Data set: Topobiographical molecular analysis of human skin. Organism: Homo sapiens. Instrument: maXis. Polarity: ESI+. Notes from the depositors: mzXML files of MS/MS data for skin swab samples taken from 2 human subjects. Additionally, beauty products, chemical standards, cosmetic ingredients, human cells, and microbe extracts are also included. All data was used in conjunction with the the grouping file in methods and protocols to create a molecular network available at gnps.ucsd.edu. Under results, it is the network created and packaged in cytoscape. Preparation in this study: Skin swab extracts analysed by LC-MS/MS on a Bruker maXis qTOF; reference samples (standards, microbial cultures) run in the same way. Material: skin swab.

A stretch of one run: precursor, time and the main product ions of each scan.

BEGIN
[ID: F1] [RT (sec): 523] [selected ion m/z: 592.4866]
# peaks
- 592.4882|100
- 542.4917|8
- 589.4438|8
- 273.1656|7
- 577.2906|7
- 401.2217|6
- 310.3285|5
- 341.2643|5
- 377.1971|5
- 106.0350|5
- 187.1446|5
- 123.0831|5
- 317.2559|5
- 445.3106|5
- 111.0368|4
- 175.1398|4
- 263.2515|4
- 313.2458|4
- 315.1735|4
- 109.0990|4
- 161.1289|4
- 312.1664|4
- 523.2352|4
- 107.0796|4
- 196.1385|4
- 201.1108|4
- 365.1314|4
- 555.4134|4
- 572.4094|4
- 177.0899|3
- 590.3790|3
- 590.4472|3
- 259.1742|3
- 521.3674|3
- 590.8766|3
- 310.2988|3
END

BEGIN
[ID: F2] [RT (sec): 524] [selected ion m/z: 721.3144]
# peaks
- 721.3192|100
- 177.0884|8
- 283.2632|5
- 105.0329|4
- 378.1987|3
- 719.5006|3
- 178.0927|2
- 284.2723|2
- 718.3674|2
- 717.5366|2
- 123.0445|2
- 399.1715|2
- 106.0363|1
- 718.5281|1
- 345.1306|1
- 381.1027|1
- 251.0416|1
- 441.3547|1
- 719.5695|1
- 207.1364|1
- 701.3822|1
- 411.3561|1
- 265.1387|1
- 163.0743|1
- 400.1726|1
- 105.0709|1
- 377.1942|1
- 380.2373|1
- 718.4604|1
- 111.0443|1
- 257.1422|1
- 107.0343|1
- 107.9661|1
- 150.0990|1
- 195.0652|1
- 379.1945|1
END

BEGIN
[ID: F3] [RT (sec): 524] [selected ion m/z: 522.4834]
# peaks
- 441.3525|100
- 522.4889|36
- 95.0817|23
- 105.0321|23
- 280.2617|21
- 294.2765|20
- 106.0370|18
- 177.0896|15
- 442.3564|14
- 199.1123|13
- 201.1120|13
- 123.1169|11
- 175.1029|11
- 267.2472|11
- 137.0662|11
- 181.1232|11
- 266.2510|11
- 504.4658|11
- 227.1313|10
- 281.2656|10
- 363.2285|10
- 179.0901|10
- 267.1529|10
- 225.2124|9
- 252.2590|9
- 255.0265|9
- 377.1905|9
- 109.1022|9
- 209.1933|9
- 244.2245|9
- 250.1352|9
- 250.2233|9
- 184.1081|8
- 262.9451|8
- 295.0616|8
- 313.2765|8
END

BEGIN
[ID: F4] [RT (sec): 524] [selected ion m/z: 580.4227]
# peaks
- 580.4247|100
- 577.4468|55
- 569.4377|44
- 577.9448|40
- 578.4515|32
- 571.4060|32
- 560.4941|31
- 571.9088|27
- 568.9247|23
- 173.1498|21
- 541.4364|17
- 572.4153|14
- 115.1073|14
- 578.7357|14
- 569.9360|13
- 371.2420|13
- 441.3416|12
- 566.5195|12
- 271.2107|11
- 181.1179|10
- 542.4987|10
- 165.0797|10
- 266.2503|10
- 295.2224|10
- 133.1000|10
- 189.1627|9
- 214.1512|9
- 297.2273|9
- 302.1387|9
- 264.2686|9
END

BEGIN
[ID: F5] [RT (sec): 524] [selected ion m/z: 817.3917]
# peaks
- 817.3976|100
- 177.0893|14
- 365.1330|12
- 399.1912|6
- 201.1111|5
- 814.5899|5
- 441.2069|5
- 495.2442|5
- 641.3114|5
- 577.2986|4
- 105.0338|4
- 366.1419|4
- 815.5934|4
- 485.3105|4
- 265.1808|4
- 273.1672|4
- 599.2749|4
- 193.0987|4
- 100.0775|3
- 149.1311|3
- 815.5181|3
- 121.0972|3
- 160.0808|3
- 247.0788|3
- 796.4588|3
- 139.1105|3
- 178.0940|3
- 209.1163|3
- 241.1922|3
- 311.2678|3
- 367.1418|3
- 473.3059|3
- 477.2353|3
- 648.3251|3
- 101.0505|3
- 123.1162|3
END

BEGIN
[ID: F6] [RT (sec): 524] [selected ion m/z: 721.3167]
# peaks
- 721.3174|100
- 105.0324|13
- 177.0895|9
- 283.2615|8
- 378.1986|4
- 719.3645|3
- 178.0910|3
- 381.1062|2
- 718.3621|2
- 123.0441|2
- 719.4340|2
- 111.0440|2
- 379.1990|2
- 201.1127|2
- 109.0978|2
- 558.5083|2
- 377.1955|2
- 159.1087|2
- 391.4828|2
- 395.2485|2
- 707.5128|2
- 719.5408|2
- 277.9113|1
- 367.2256|1
- 138.0666|1
- 155.0720|1
- 267.1692|1
- 383.3511|1
- 399.1739|1
- 636.5234|1
- 261.2007|1
- 429.3374|1
- 530.4500|1
- 159.0787|1
- 179.1035|1
- 309.2775|1
END

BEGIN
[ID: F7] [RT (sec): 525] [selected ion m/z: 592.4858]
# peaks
- 592.4863|100
- 177.0894|19
- 314.2495|16
- 401.2167|16
- 178.0937|15
- 273.1676|15
- 105.0301|15
- 275.1573|12
- 589.4133|9
- 105.0668|9
- 341.2627|9
- 579.4854|9
- 195.1263|8
- 251.1897|8
- 555.3806|8
- 578.5046|8
- 267.1497|8
- 277.1826|8
- 393.3654|8
- 227.1770|7
- 284.2544|7
- 335.2184|7
- 397.3937|7
- 411.3462|7
- 95.0448|7
- 189.0862|7
- 503.4207|7
- 559.4832|7
- 577.4722|7
- 296.1520|7
- 365.1375|7
- 133.0942|6
- 271.2631|6
- 287.1579|6
- 337.1010|6
- 339.2948|6
END

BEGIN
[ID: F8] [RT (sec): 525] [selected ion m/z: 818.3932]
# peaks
- 818.4033|100
- 177.0906|24
- 365.1350|21
- 129.0552|16
- 599.2761|15
- 201.1138|12
- 377.1944|12
- 695.3765|11
- 105.0323|11
- 399.1771|10
- 577.3083|9
- 800.4307|9
- 495.2539|8
- 814.4626|8
- 545.2324|8
- 295.1811|8
- 814.6696|8
- 111.0427|7
- 383.1993|7
- 745.3192|7
- 396.8510|7
- 405.3560|7
- 600.2891|7
- 143.1017|7
- 147.0625|7
- 216.0143|7
- 329.1939|7
- 578.3373|7
- 640.5173|7
- 111.1185|6
- 316.2793|6
- 402.2198|6
- 558.3457|6
- 617.2989|6
- 123.0407|6
- 275.2068|6
END

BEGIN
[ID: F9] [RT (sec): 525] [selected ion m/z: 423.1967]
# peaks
- 423.1978|100
- 217.1562|55
- 421.3400|36
- 121.0979|18
- 403.2353|18
- 337.1007|13
- 159.1163|11
- 201.1628|11
- 231.1769|11
- 421.1419|11
- 105.0688|10
- 145.1005|10
- 151.0407|10
- 217.1984|10
- 233.1915|10
- 309.2822|10
- 131.1039|10
- 147.1182|10
- 191.1751|10
- 171.1295|9
- 176.1595|9
- 187.1419|9
- 243.1726|9
- 244.1717|9
- 407.3318|9
- 111.1164|8
- 150.0649|8
- 172.1427|8
- 338.0910|8
- 421.2322|8
- 119.0808|8
- 143.0850|8
- 147.0769|8
- 155.0819|8
- 255.2297|8
- 257.1805|8
END

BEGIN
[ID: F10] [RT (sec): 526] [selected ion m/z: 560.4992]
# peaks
- 560.5019|100
- 280.2628|46
- 322.2703|45
- 396.3434|29
- 243.2129|23
- 263.2321|23
- 542.4927|21
- 261.2200|19
- 298.2731|18
- 260.2343|17
- 323.2765|16
- 255.2330|16
- 464.4031|13
- 252.2686|12
- 303.1799|12
- 543.4918|12
- 262.2498|12
- 383.3434|11
- 463.4000|11
- 141.1121|10
- 162.1375|10
- 312.8414|10
- 397.3474|10
- 522.4971|10
- 157.1014|10
- 215.1765|10
- 264.2318|10
- 147.1156|9
- 178.0832|9
- 208.1222|9
- 225.0574|9
- 233.1780|9
- 243.1290|9
- 278.2474|9
- 299.2188|9
- 300.2840|9
END

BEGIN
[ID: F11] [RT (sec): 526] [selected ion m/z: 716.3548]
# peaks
- 177.0899|100
- 377.1963|65
- 105.0318|38
- 716.3611|36
- 178.0933|21
- 713.3681|19
- 378.1962|16
- 577.2984|16
- 505.2438|11
- 714.3685|9
- 379.1978|8
- 129.0519|7
- 201.1115|6
- 309.2718|6
- 699.3195|6
- 283.2612|6
- 523.2570|6
- 699.3416|6
- 700.3643|6
- 403.2537|6
- 713.5348|5
- 179.0949|5
- 184.1109|5
- 380.9454|5
- 506.2378|5
- 271.2632|5
- 303.1418|5
- 106.0356|4
- 112.0489|4
- 269.2368|4
- 335.2457|4
- 599.2841|4
- 102.0623|4
- 104.8754|4
- 379.2903|4
- 441.2184|4
END

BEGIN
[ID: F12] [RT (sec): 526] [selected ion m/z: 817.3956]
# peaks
- 817.3973|100
- 365.1337|18
- 111.0413|12
- 599.2949|8
- 177.0887|7
- 123.0427|6
- 505.3588|5
- 201.1058|5
- 815.5563|5
- 577.2839|5
- 545.2348|5
- 209.1186|4
- 316.1804|4
- 141.1180|4
- 366.1421|4
- 127.0899|4
- 255.1578|4
- 441.2088|4
- 477.2460|4
- 695.3521|4
- 175.1004|4
- 261.2072|4
- 109.1032|3
- 173.1328|3
- 351.2642|3
- 799.5538|3
- 116.0832|3
- 129.0540|3
- 155.1067|3
- 343.1658|3
- 803.4150|3
- 133.0645|3
- 143.1089|3
- 378.2007|3
- 745.3982|3
- 119.0884|3
END

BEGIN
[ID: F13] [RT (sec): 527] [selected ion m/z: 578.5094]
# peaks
- 560.5010|100
- 561.5073|34
- 260.2336|32
- 295.2203|30
- 243.2084|27
- 542.4922|26
- 396.3471|25
- 278.2498|22
- 177.0881|19
- 109.1002|18
- 163.1465|18
- 173.1549|18
- 261.2280|18
- 265.2488|15
- 144.0979|13
- 269.7098|13
- 397.3463|13
- 562.5157|13
- 380.3322|13
- 135.0787|12
- 145.1003|12
- 120.0776|11
- 233.1763|11
- 530.4818|11
- 117.0662|11
- 133.0988|11
- 186.1233|11
- 245.1481|11
- 414.3151|11
- 110.1106|10
- 173.1771|10
- 244.2151|10
- 543.4978|10
- 95.0836|10
- 132.0892|10
- 163.1084|10
END

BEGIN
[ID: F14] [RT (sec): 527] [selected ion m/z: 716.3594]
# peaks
- 177.0894|100
- 377.1927|73
- 716.3620|55
- 105.0318|33
- 378.1962|21
- 178.0927|21
- 577.2990|18
- 713.3641|18
- 123.0425|14
- 699.3252|14
- 283.2611|13
- 578.3026|13
- 111.0415|9
- 379.1975|7
- 523.2537|6
- 505.2367|6
- 175.1292|6
- 201.1094|6
- 713.4808|5
- 714.5252|5
- 441.2000|5
- 714.3727|4
- 495.2571|4
- 101.0592|4
- 137.0965|4
- 228.9694|4
- 496.2774|4
- 713.5332|4
- 102.0602|3
- 669.9769|3
- 202.1169|3
- 255.1534|3
- 268.1685|3
- 284.2679|3
- 380.2082|3
END

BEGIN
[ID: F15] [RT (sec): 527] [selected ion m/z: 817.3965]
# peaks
- 817.3968|100
- 365.1349|16
- 177.0858|9
- 366.1412|6
- 273.1680|5
- 577.2977|5
- 105.0322|4
- 111.0439|4
- 123.0808|3
- 255.1534|3
- 201.1127|3
- 801.4300|3
- 695.3461|3
- 799.4166|3
- 815.6266|3
- 129.0510|3
- 131.0842|3
- 379.2038|2
- 778.4189|2
- 133.0575|2
- 289.1794|2
- 815.5776|2
- 116.0788|2
- 164.0747|2
- 171.1320|2
- 365.0760|2
- 415.1978|2
- 813.7942|2
- 106.0308|2
- 151.1139|2
- 174.0941|2
- 178.0963|2
- 193.1235|2
- 201.0527|2
- 365.0418|2
- 488.3635|2
END

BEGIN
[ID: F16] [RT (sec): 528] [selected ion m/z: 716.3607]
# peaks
- 177.0896|100
- 377.1945|50
- 105.0325|43
- 716.3671|37
- 713.3644|19
- 378.1981|15
- 111.0419|13
- 577.2949|13
- 178.0923|13
- 123.0437|7
- 578.3029|6
- 714.3718|6
- 123.0764|6
- 283.2565|5
- 714.5465|5
- 106.0356|5
- 699.3329|5
- 183.1005|5
- 369.1597|5
- 523.2594|5
- 505.2446|4
- 699.5207|4
- 579.2938|4
- 524.2570|4
- 187.1120|3
- 228.1428|3
- 554.4952|3
- 124.0436|3
- 138.0993|3
- 145.1016|3
- 337.1026|3
- 700.3348|3
END

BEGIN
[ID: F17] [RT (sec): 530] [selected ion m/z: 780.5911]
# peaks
- 780.5894|100
- 365.1328|41
- 173.1511|27
- 233.1756|20
- 366.1426|19
- 115.1102|18
- 283.2621|18
- 117.0877|15
- 234.1873|15
- 231.1947|15
- 777.5154|12
- 175.1292|11
- 561.3988|11
- 279.2354|11
- 337.1020|10
- 778.6636|10
- 617.2939|10
- 309.2752|9
- 323.2581|9
- 777.4413|9
- 152.1496|8
- 778.5656|8
- 161.0986|8
- 188.1142|8
- 139.1105|7
- 279.1988|7
- 310.3005|7
- 482.3686|7
- 778.4033|7
- 135.0787|7
- 225.1498|7
- 484.3999|7
- 109.0617|7
- 151.1116|7
- 281.2190|7
END

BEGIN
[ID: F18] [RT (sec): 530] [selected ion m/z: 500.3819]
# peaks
- 175.0145|100
- 177.0899|50
- 315.1692|30
- 377.1920|17
- 455.3318|15
- 105.0315|13
- 316.1734|12
- 178.0921|11
- 163.1415|9
- 123.0390|8
- 156.9992|8
- 211.9369|8
- 139.1152|8
- 141.1250|8
- 109.0970|7
- 176.0170|7
- 459.3273|7
- 498.3659|7
- 93.0646|7
- 236.0511|7
- 363.3422|7
- 447.2679|7
- 481.4333|7
- 142.0263|7
- 267.1659|7
- 294.2186|7
- 303.3010|7
- 325.2737|7
- 362.0435|7
- 463.2815|7
- 147.1179|6
- 208.2110|6
- 213.1514|6
- 460.3250|6
- 476.8420|6
- 476.3979|6
END

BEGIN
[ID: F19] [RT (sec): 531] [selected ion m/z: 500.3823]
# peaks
- 175.0142|100
- 177.0904|69
- 315.1710|43
- 455.3228|27
- 178.0913|25
- 105.0300|18
- 176.0153|16
- 465.4051|10
- 316.1713|9
- 456.3244|8
- 137.0034|8
- 325.2702|8
- 285.2542|7
- 317.1993|7
- 95.0497|7
- 157.0042|7
- 457.3147|7
- 497.5207|7
- 285.1871|7
- 315.0995|7
- 324.2276|7
- 329.1867|7
- 479.3478|7
- 485.4052|7
- 177.1214|6
- 225.2065|6
- 377.1983|6
- 458.3521|6
- 154.9582|6
- 378.1989|6
- 466.3936|6
- 197.1087|6
- 363.2952|6
- 193.0178|5
- 497.3955|5
- 194.0215|5
END

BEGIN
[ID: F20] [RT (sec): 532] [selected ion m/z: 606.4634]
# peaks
- 606.4644|100
- 423.3608|40
- 529.4042|34
- 524.4460|30
- 597.9536|27
- 173.1551|26
- 598.4586|19
- 269.7198|17
- 530.4127|17
- 600.4261|16
- 604.5416|15
- 214.1551|15
- 231.1961|14
- 507.4272|14
- 463.2944|12
- 525.4534|11
- 603.4279|11
- 598.9614|10
- 521.2080|10
- 155.1785|9
- 406.3265|9
- 115.1117|9
- 603.3850|9
- 334.1072|8
- 600.9391|8
- 149.1263|8
- 299.2325|8
- 601.4338|8
- 604.3773|8
- 111.0787|7
- 191.1037|7
- 279.1925|7
- 337.2763|7
- 521.2498|7
- 592.5426|7
- 599.9557|7
END

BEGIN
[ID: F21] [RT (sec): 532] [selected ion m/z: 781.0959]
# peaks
- 781.0946|100
- 365.1312|36
- 283.2628|22
- 778.6694|20
- 173.1515|19
- 115.1102|15
- 777.5461|14
- 233.1740|12
- 309.1563|12
- 777.5834|12
- 778.5618|11
- 174.1553|11
- 303.1920|10
- 369.2553|10
- 722.3341|10
- 760.5919|10
- 778.4600|10
- 337.1090|10
- 329.2084|9
- 366.1353|9
- 155.1785|9
- 168.1464|9
- 231.1915|9
- 289.2365|9
- 326.8786|9
- 505.3200|9
- 467.3730|8
- 149.0923|8
- 177.1081|8
- 461.2810|8
- 482.3730|8
- 484.2862|8
- 721.3329|8
- 779.0686|8
END

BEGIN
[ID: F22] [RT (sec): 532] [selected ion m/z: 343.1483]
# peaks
- 163.0734|100
- 105.0328|40
- 164.0798|21
- 341.2644|7
- 105.0566|7
- 291.1859|6
- 240.2379|6
- 309.2298|6
- 319.1604|6
- 223.1328|6
- 309.1998|6
- 309.1703|5
- 208.1393|5
- 327.0769|5
- 106.0360|5
END

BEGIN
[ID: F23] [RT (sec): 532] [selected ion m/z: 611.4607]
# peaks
- 423.3608|100
- 177.0894|37
- 424.3608|36
- 401.2144|28
- 377.1934|21
- 273.1677|18
- 529.4070|17
- 595.3063|13
- 214.1547|12
- 173.1525|12
- 425.3688|11
- 185.1321|10
- 608.9433|9
- 609.4464|9
- 611.4656|9
- 285.2203|8
- 577.3037|8
- 295.2207|7
- 277.2143|7
- 289.2331|7
- 243.1709|7
- 231.1928|6
- 473.2692|6
- 178.0914|5
- 272.7029|5
- 378.2000|5
- 111.0407|5
- 293.1720|5
- 296.2232|5
- 530.4125|4
- 608.4322|4
- 330.2347|4
- 149.1268|4
- 274.1743|4
- 402.2143|4
- 609.9377|4
END

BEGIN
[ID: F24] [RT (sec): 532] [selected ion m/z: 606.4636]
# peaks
- 606.4650|100
- 529.4067|32
- 597.9573|20
- 598.4547|18
- 524.4483|18
- 423.3640|15
- 598.9540|12
- 365.1437|11
- 117.0873|10
- 521.2152|10
- 525.4587|9
- 231.1944|9
- 601.4362|9
- 530.4098|9
- 600.4319|8
- 173.1521|8
- 289.2293|8
- 405.3221|8
- 429.2737|7
- 115.1103|7
- 323.2726|7
- 604.5479|7
- 604.4609|7
- 366.1358|6
- 330.2338|6
- 411.3706|6
- 108.0777|6
- 269.7133|6
- 563.1670|6
- 301.7139|5
- 308.2447|5
- 327.7603|5
END

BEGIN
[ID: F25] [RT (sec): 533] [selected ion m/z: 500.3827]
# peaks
- 175.0141|100
- 177.0883|66
- 315.1705|33
- 455.3252|26
- 223.1430|18
- 456.3305|18
- 377.1892|17
- 316.1806|15
- 176.0152|13
- 500.3769|13
- 178.0938|13
- 106.0371|12
- 378.2030|12
- 457.3270|12
- 498.3250|10
- 151.1409|8
- 377.2254|8
- 478.2803|8
- 105.0331|8
- 173.0439|8
- 490.8494|8
- 121.0688|7
- 197.1172|7
- 216.0494|7
- 317.1640|7
- 363.1945|7
- 135.0788|7
- 320.1949|7
- 177.0314|7
- 193.0252|7
- 221.1257|7
- 497.3316|7
- 127.0720|6
- 141.1580|6
- 153.0927|6
- 181.1956|6
END

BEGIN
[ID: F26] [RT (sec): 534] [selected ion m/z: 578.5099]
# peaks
- 560.5027|100
- 261.2204|44
- 542.4919|34
- 364.3186|30
- 561.5042|28
- 227.1984|25
- 576.4854|19
- 260.2330|19
- 175.0090|18
- 575.4321|17
- 131.0812|17
- 278.2400|16
- 243.2083|16
- 576.4185|16
- 161.1340|15
- 295.2251|14
- 342.3008|14
- 300.2845|13
- 141.1250|12
- 179.1859|11
- 533.4719|11
- 543.4935|11
- 205.1470|10
- 319.1973|10
- 112.0489|10
- 205.1043|10
- 562.5131|10
- 105.0332|9
- 119.0819|9
- 177.1663|9
- 259.2027|9
- 277.2137|9
- 414.3760|9
- 123.1148|9
- 145.1017|9
- 249.2211|9
END

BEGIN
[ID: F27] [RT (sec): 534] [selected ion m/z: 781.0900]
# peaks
- 781.0942|100
- 365.1338|54
- 173.1516|41
- 283.2639|41
- 231.1920|30
- 778.6688|30
- 366.1444|21
- 453.3517|20
- 233.1723|20
- 201.1092|16
- 115.1129|15
- 455.3519|15
- 778.5035|15
- 117.0883|14
- 255.2317|14
- 359.9470|12
- 778.6007|12
- 778.7685|12
- 777.5566|11
- 779.5126|11
- 108.0839|11
- 214.1511|11
- 293.2101|11
- 779.5666|11
- 277.2177|11
- 133.0894|10
- 209.1301|10
- 225.1110|10
- 307.1930|10
- 359.0234|10
- 324.1917|10
END

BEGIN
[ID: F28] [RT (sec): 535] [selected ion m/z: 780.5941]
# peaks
- 780.5910|100
- 778.6518|17
- 365.1317|17
- 117.0907|17
- 173.1520|17
- 116.0809|15
- 231.1944|14
- 283.2610|13
- 115.1099|12
- 778.5226|10
- 777.5673|10
- 775.0656|9
- 366.1350|8
- 175.1321|8
- 772.0630|8
- 255.2282|7
- 497.3099|7
- 325.2689|6
- 731.5342|6
- 738.5361|6
- 151.1090|6
- 252.1895|6
- 289.2371|6
- 760.5616|6
- 640.4768|6
- 777.4602|6
END

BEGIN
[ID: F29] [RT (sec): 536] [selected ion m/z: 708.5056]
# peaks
- 663.4505|100
- 365.1328|85
- 439.2001|72
- 708.5108|59
- 366.1353|38
- 495.2659|28
- 383.1425|27
- 327.0758|21
- 440.2021|21
- 607.3964|20
- 664.4570|19
- 111.0431|15
- 551.3267|13
- 665.4517|13
- 147.1132|12
- 367.1381|12
- 705.5649|12
- 384.1380|11
- 251.0477|11
- 439.1207|10
- 632.9622|10
- 666.4602|10
- 401.2209|9
- 706.5587|9
- 667.4891|9
- 227.1830|8
- 241.1954|8
- 272.1973|8
- 496.2666|8
- 281.0990|8
- 149.0923|8
- 214.1541|8
- 233.1764|8
- 247.0883|8
- 251.1331|8
- 255.1568|8
END

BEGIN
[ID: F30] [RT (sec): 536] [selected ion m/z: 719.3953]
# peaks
- 177.0898|100
- 719.3966|79
- 377.1945|62
- 105.0325|45
- 717.3649|29
- 577.2978|27
- 178.0938|26
- 716.3668|24
- 378.1936|22
- 283.2590|16
- 123.0416|15
- 599.4427|15
- 505.2370|15
- 106.0355|11
- 111.0452|9
- 578.3054|9
- 601.4694|9
- 717.5254|9
- 700.3154|8
- 263.1129|8
- 524.2455|8
- 600.4549|7
- 141.1133|7
- 379.1953|6
- 506.2374|6
- 615.4553|6
- 263.1838|5
- 663.4271|5
- 125.0452|5
- 345.1249|5
- 463.3416|5
- 699.3434|5
- 105.0668|5
- 232.1757|5
- 287.2895|5
- 439.2058|5
END

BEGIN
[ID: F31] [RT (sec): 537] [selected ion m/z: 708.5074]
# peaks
- 365.1357|100
- 663.4515|68
- 708.5085|67
- 439.1992|66
- 664.4537|51
- 383.1387|46
- 366.1339|42
- 327.0755|33
- 496.2644|18
- 495.2616|18
- 251.0408|15
- 440.2065|14
- 607.3852|14
- 665.4617|12
- 706.4793|11
- 705.4351|10
- 705.5267|10
- 269.7177|10
- 385.1409|10
- 367.1393|9
- 384.1410|9
- 327.7670|9
- 423.2159|9
- 328.0838|8
- 673.3760|8
- 135.0533|8
- 135.0834|8
- 279.1689|8
- 270.2229|7
- 116.0767|7
- 307.1041|7
- 93.0685|7
- 161.1340|7
- 417.2109|7
- 419.2428|7
- 474.2765|7
END

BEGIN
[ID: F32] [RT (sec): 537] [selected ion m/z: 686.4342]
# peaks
- 686.4372|100
- 666.4559|18
- 665.4553|17
- 411.3656|17
- 666.5133|16
- 117.0928|14
- 137.1291|14
- 264.1749|14
- 227.1380|14
- 131.0858|13
- 201.0838|13
- 231.1740|13
- 411.3404|13
- 317.2488|13
- 355.2774|13
- 645.4813|13
- 183.0979|12
- 317.1639|12
- 323.2367|12
- 347.1957|12
- 425.3139|12
- 491.2943|12
- 276.2104|12
- 309.2857|12
- 319.2102|12
- 391.2232|12
- 301.1132|11
- 666.5774|11
- 181.1206|11
- 215.1502|11
- 216.1604|11
- 249.1740|11
- 309.2542|11
- 410.3750|11
- 423.3563|11
- 538.4844|11
END

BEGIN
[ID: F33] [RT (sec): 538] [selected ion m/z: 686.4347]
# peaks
- 686.4366|100
- 666.4734|23
- 293.2012|12
- 329.0894|11
- 328.0875|10
- 651.5688|10
- 442.2283|10
- 617.2849|10
- 157.1188|9
- 629.4656|9
- 291.7345|8
- 309.2793|8
- 665.4478|8
- 684.5526|8
- 269.2759|8
- 233.0803|8
- 321.2451|8
- 439.2148|8
- 171.0801|7
- 208.0189|7
- 187.0713|7
- 247.1664|7
- 330.7433|7
- 497.2615|7
- 177.1214|7
- 199.1292|7
- 233.1400|7
- 243.1166|7
- 255.1218|7
- 285.8758|7
- 351.2530|7
- 465.3594|7
- 679.8945|7
- 684.1365|7
- 117.0878|7
- 259.1451|7
END

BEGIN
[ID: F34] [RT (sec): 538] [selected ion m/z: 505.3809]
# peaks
- 505.3847|100
- 273.1667|24
- 473.2705|7
- 401.2155|7
- 363.2948|6
- 490.4702|6
- 503.4500|6
- 141.0873|6
- 95.0846|5
- 106.0371|5
- 226.1474|5
- 151.1092|5
- 193.0269|5
- 201.1127|5
- 474.2747|5
- 150.1356|4
- 175.0057|4
- 230.1624|4
- 246.1173|4
- 423.1927|4
- 485.2318|4
- 98.9827|4
- 131.0789|4
- 154.0981|4
- 196.1219|4
- 221.1239|4
- 289.0444|4
- 323.1295|4
- 337.1121|4
- 144.1143|4
- 145.0658|4
- 218.9139|4
- 224.1506|4
- 225.1170|4
- 291.1812|4
- 444.2877|4
END

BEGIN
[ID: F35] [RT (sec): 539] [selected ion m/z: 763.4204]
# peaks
- 763.4240|100
- 643.4790|27
- 644.4856|18
- 100.0835|13
- 761.5325|11
- 283.2568|8
- 102.1294|8
- 661.4808|8
- 760.5253|8
- 749.1918|8
- 254.1447|7
- 760.5959|7
- 134.1031|7
- 167.1065|7
- 459.7750|7
- 659.4694|7
- 135.1180|6
- 175.1283|6
- 214.1541|6
- 253.1536|6
- 270.2098|6
- 406.7984|6
- 195.0653|6
- 231.1902|6
- 330.2373|6
- 332.1042|6
- 349.2549|6
- 259.1996|6
- 410.3469|6
- 115.1074|6
- 176.0092|6
- 191.0762|6
- 191.1147|6
- 195.1042|6
- 283.1126|6
- 115.0743|5
END

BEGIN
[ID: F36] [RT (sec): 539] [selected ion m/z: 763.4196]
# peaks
- 763.4277|100
- 643.4734|49
- 760.5505|22
- 644.4731|18
- 121.1016|16
- 173.1530|16
- 283.2597|16
- 100.0857|14
- 661.4808|13
- 123.0854|12
- 185.1321|11
- 291.1644|11
- 299.7521|11
- 241.2016|10
- 459.9840|10
- 662.4969|10
- 145.1017|10
- 397.2711|10
- 195.0620|9
- 301.1789|9
- 117.0900|9
- 125.0929|9
- 189.1054|9
- 228.9816|9
- 265.2069|9
- 321.1527|9
- 759.5535|9
- 97.0635|8
- 133.0943|8
- 153.1248|8
- 176.1306|8
- 284.2619|8
- 327.2922|8
- 366.1446|8
- 403.1497|8
- 621.4538|8
END

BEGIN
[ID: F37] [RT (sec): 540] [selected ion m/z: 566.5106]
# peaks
- 566.5139|100
- 280.2651|44
- 552.4942|44
- 328.2827|43
- 534.4885|37
- 264.2672|36
- 329.2862|33
- 548.5010|32
- 298.2701|25
- 314.2664|25
- 294.2795|24
- 549.5059|19
- 263.2383|15
- 284.2534|15
- 530.4788|14
- 177.0870|13
- 281.2647|12
- 248.2303|12
- 522.4896|12
- 523.4039|12
- 379.2864|11
- 266.2401|11
- 277.2478|11
- 553.4358|10
- 342.2969|10
- 205.0930|9
- 193.1623|9
- 278.2548|9
- 304.2713|9
- 436.8720|9
- 272.2557|8
- 312.2895|8
- 383.2530|8
- 122.0947|8
- 197.1234|8
- 215.1561|8
END

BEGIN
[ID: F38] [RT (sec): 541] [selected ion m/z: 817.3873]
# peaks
- 817.3952|100
- 177.0898|16
- 365.1342|15
- 653.5867|11
- 441.2145|11
- 815.5533|7
- 652.5806|6
- 473.3537|6
- 599.2805|5
- 577.3019|5
- 273.1697|5
- 377.2000|5
- 111.0422|5
- 163.0705|5
- 654.5939|5
- 105.0320|4
- 814.6501|4
- 477.4589|4
- 129.0540|4
- 695.3555|3
- 815.5913|3
- 383.2500|3
- 547.2464|3
- 402.2159|3
- 578.3032|3
- 495.2506|3
- 634.5793|3
- 155.1285|3
- 183.0984|3
- 696.3591|3
- 121.0688|3
- 366.1306|3
- 395.1991|3
- 529.3472|3
- 186.1180|3
- 383.2033|3
END

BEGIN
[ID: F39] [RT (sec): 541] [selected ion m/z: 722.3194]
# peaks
- 722.3228|100
- 177.0885|16
- 685.4378|13
- 720.6304|8
- 123.0440|7
- 719.3894|7
- 284.2660|5
- 599.2898|5
- 105.0324|5
- 111.0410|5
- 178.0963|5
- 337.1081|5
- 380.2007|5
- 719.4869|4
- 720.4112|4
- 283.2566|4
- 379.2034|4
- 691.5130|4
- 109.1018|3
- 686.4338|3
- 378.2649|3
- 395.3712|3
- 141.1132|3
- 124.0467|3
- 173.1642|3
- 249.1521|3
- 377.2297|3
- 437.2545|3
- 143.1065|3
- 224.1665|3
- 225.1618|3
- 298.7409|3
- 324.3048|3
- 507.2511|3
- 720.2047|3
- 720.7181|3
END

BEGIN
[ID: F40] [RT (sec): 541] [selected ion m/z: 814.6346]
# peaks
- 177.0881|100
- 201.1082|45
- 365.1325|45
- 273.1702|41
- 377.1947|41
- 652.5790|36
- 105.0329|33
- 812.4432|33
- 178.0941|28
- 111.0419|27
- 473.2817|25
- 578.3049|24
- 441.2102|22
- 814.6345|22
- 811.4031|20
- 601.3208|20
- 202.1095|19
- 777.4083|19
- 813.0865|19
- 599.2757|18
- 811.6368|18
- 577.3020|17
- 812.6273|17
- 812.9857|17
- 795.4194|17
- 473.3592|16
- 109.0619|15
- 236.1520|15
- 496.2491|15
- 571.3826|15
- 495.2603|15
- 216.1838|14
- 274.1821|14
- 293.1353|14
- 123.0787|13
- 191.1092|13
END
